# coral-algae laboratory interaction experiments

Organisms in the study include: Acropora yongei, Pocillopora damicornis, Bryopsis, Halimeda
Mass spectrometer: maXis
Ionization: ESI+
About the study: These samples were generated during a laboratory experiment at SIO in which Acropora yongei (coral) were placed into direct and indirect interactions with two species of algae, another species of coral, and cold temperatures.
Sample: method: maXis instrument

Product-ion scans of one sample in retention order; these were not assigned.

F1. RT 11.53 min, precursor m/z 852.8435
720.7947	100
578.8394	94
606.8163	94
494.5656	92
587.8093	91
643.5458	89
467.8448	87
692.8760	87
265.9659	85
431.3282	85
447.9013	85
556.8134	83
710.7998	81
585.8154	77
378.8859	75
430.9203	74
539.5871	74
674.7996	74
414.2855	72
466.2250	72
362.9229	70
446.9724	70
599.4927	70
683.2072	70
90.9700	68
379.9275	68
676.7576	68
514.8550	66

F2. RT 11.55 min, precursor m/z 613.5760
385.3398	100
276.9279	95
611.4057	91
140.9606	79
611.5006	79
502.4906	77
107.0464	73
226.9531	73
576.3907	71
255.2233	70
415.2274	70
405.3329	68
548.4422	68
560.3983	68
270.8868	66
611.8950	64
135.0009	63
230.9249	61
265.9552	61
411.1094	61
414.1221	61
611.5753	61
512.4019	59
547.4416	59
552.4818	59
386.2848	55
331.1886	54
308.8945	52

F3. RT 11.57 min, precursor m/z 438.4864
371.1537	100
284.2911	85
435.7323	58
256.2581	49
335.8338	47
201.2032	46
355.1407	46
405.7306	43
315.1577	40
253.1612	38
242.2599	37
371.1969	37
129.9928	36
386.2783	35
390.3411	32
233.1047	31
395.9467	31
352.3698	30
214.2191	26
173.0757	25
270.2766	21
435.3257	21
315.3165	18
285.1115	15
372.9802	15
436.1973	15

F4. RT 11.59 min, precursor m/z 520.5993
322.8708	100
158.9561	85
298.2993	80
318.2357	68
451.3159	65
211.0965	64
300.8871	62
254.1935	59
495.2223	59
517.5642	59
139.0775	58
270.3078	58
409.2100	56
480.1498	56
123.9819	55
517.3315	55
517.4466	55
518.4421	55
230.9152	53
347.2271	52
387.1853	52
249.1407	50
476.4192	50
503.5171	47
517.3655	47
323.8535	44
452.8297	41
459.3340	41

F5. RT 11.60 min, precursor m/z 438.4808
371.1487	100
172.1145	48
93.0708	47
159.0087	47
405.2420	47
200.2066	46
214.2277	45
240.9315	43
270.3191	42
272.2970	40
369.2955	40
363.2418	38
242.2382	36
372.1550	36
333.1902	35
372.1895	35
395.3257	35
406.3995	35
312.8711	34
436.3300	30
186.1892	28
404.7939	27
373.2144	26
395.3771	26
331.1790	25
284.2861	20
379.2573	19
202.7798	18

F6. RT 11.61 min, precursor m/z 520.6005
518.3528	100
181.9527	99
270.3043	79
293.2065	63
181.0848	61
518.5815	59
237.1577	55
419.3614	54
518.5682	53
383.1996	51
517.4858	51
518.8390	49
243.9476	48
385.1764	48
334.6708	47
317.2134	46
189.1782	45
322.8543	44
279.1521	43
322.8936	42
472.4120	42
419.1456	41
481.2424	41
158.9570	40
191.1797	40
517.3725	40
141.9631	39
457.3744	39

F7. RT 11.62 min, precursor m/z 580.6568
254.2838	100
282.3172	83
492.5493	72
283.3192	71
255.2877	51
226.9549	44
284.3280	38
398.8678	35
254.3187	31
493.5468	27
106.9547	26
123.0458	24
405.3525	24
397.1129	23
454.4877	23
240.2741	23
311.3204	23
226.2574	22
270.3103	21
227.1614	21
312.8735	21
502.7931	21
222.9233	21
282.3535	21
308.9081	21
472.7837	21
296.3312	20
242.9291	20

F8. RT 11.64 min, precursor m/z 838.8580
430.9151	100
362.9358	73
364.9413	49
431.9231	45
226.9503	37
498.9044	33
566.8850	31
719.7432	30
482.8509	27
569.5159	27
573.1895	27
684.7615	27
649.2474	26
158.9662	26
567.9109	25
836.8708	25
564.9701	24
616.7839	24
134.9990	23
437.9016	23
494.5595	23
701.4956	23
465.2336	22
835.7510	22
566.9471	21
363.9241	21
447.9184	21
688.4604	21

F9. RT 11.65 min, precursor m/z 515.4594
226.9538	100
158.9634	61
513.3966	48
243.9464	42
159.9670	36
106.9563	35
226.9917	34
465.8213	31
431.2536	31
380.8465	26
513.4362	25
242.9374	24
482.3312	24
485.2743	24
245.9369	23
403.2755	22
404.0344	22
258.2825	22
496.3164	22
311.9150	21
380.1988	21
474.1572	20
512.2550	20
477.3011	19
513.3024	19
457.4190	18
473.6984	18
421.3688	17

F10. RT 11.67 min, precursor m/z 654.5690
371.2552	100
226.9524	67
135.0039	37
372.2802	35
620.8818	27
372.2460	26
447.2505	25
191.0133	24
231.0993	24
553.4851	23
595.5655	22
243.9359	20
297.2771	20
398.8804	20
140.8433	20
363.2993	19
505.1708	18
129.9807	18
399.2916	18
228.9493	18
263.1690	18
427.1807	18
499.5249	17
203.0967	17
411.2852	17
488.8600	16
273.1179	16
412.2894	15

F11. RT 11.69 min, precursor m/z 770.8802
226.9511	100
362.9305	57
430.9114	43
498.8987	37
227.9497	25
294.9344	24
767.6873	21
363.9218	20
108.0819	18
184.0773	18
177.1184	17
495.5814	16
135.0013	14
158.9978	14
583.5844	14
546.8248	14
768.5641	14
160.9643	13
170.1110	13
192.2239	13
334.7632	13
282.0408	12
596.7944	12
158.9677	12
363.7042	12
334.0833	12
574.3991	12
431.9062	11

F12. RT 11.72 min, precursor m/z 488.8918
216.9272	100
487.3090	77
226.9532	42
243.9458	41
312.8805	41
486.3615	41
486.2957	38
451.1732	37
162.9482	36
487.3403	36
208.9436	33
331.2660	33
365.4052	33
361.2101	33
310.8943	32
486.2387	31
418.3505	30
298.9176	30
308.8925	30
403.3157	30
486.3922	30
356.9341	29
485.3930	29
485.7765	29
487.2213	29
422.0633	28
308.9193	27
322.0207	27
